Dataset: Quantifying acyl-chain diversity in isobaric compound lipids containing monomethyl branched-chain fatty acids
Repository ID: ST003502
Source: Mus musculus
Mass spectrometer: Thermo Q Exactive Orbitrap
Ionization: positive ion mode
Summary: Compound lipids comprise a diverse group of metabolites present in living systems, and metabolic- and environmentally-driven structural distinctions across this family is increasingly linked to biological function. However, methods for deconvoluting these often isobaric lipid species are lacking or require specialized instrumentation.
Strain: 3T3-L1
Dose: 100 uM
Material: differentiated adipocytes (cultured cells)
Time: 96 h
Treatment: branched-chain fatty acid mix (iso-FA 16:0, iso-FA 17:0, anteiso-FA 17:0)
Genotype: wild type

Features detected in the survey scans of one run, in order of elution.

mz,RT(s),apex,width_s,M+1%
285.2418,1201,4.2e5,6,-
1568.1588,1201,4.1e5,8,134
760.4323,1201,3.6e5,9,-
808.5810,1202,3.5e6,7,41
1573.1955,1202,1.6e6,9,49
587.4650,1202,5.7e5,5,-
1464.1277,1202,4.2e5,3,88
787.5426,1202,4.1e5,6,-
565.4825,1203,1.2e6,6,29
1542.1425,1203,9.4e5,7,103
753.5913,1203,7.6e5,9,-
799.5433,1203,6.0e5,10,42
757.5920,1203,6.0e5,10,-
552.5712,1203,3.6e5,6,-
824.6158,1204,1.6e6,8,-
1508.1624,1204,1.6e6,7,92
1491.1866,1204,1.5e6,6,94
220.6966,1204,5.0e5,9,-
1518.1971,1204,3.9e5,4,-
783.0690,1204,3.4e5,6,-
808.6194,1204,3.1e5,7,-
760.4723,1205,7.2e5,12,-
801.6075,1205,5.2e5,4,-
844.6413,1205,4.6e5,4,-
756.5901,1206,1.4e6,10,-
1503.1186,1206,4.2e5,3,-
1528.1300,1206,4.2e5,7,89
676.5276,1206,3.4e5,8,-
761.6443,1207,1.0e6,9,-
1596.1947,1207,1.0e6,6,97
1558.1799,1207,8.6e5,9,96
760.7162,1207,5.5e5,9,-
523.5186,1207,4.8e5,8,-
1478.1154,1207,3.9e5,5,108
779.5760,1207,3.1e5,3,-
832.5819,1208,1.9e6,8,61
848.6144,1208,6.3e5,7,53
1552.1325,1208,6.3e5,6,139
584.4880,1208,5.9e5,8,54
1621.1956,1208,5.7e5,4,60
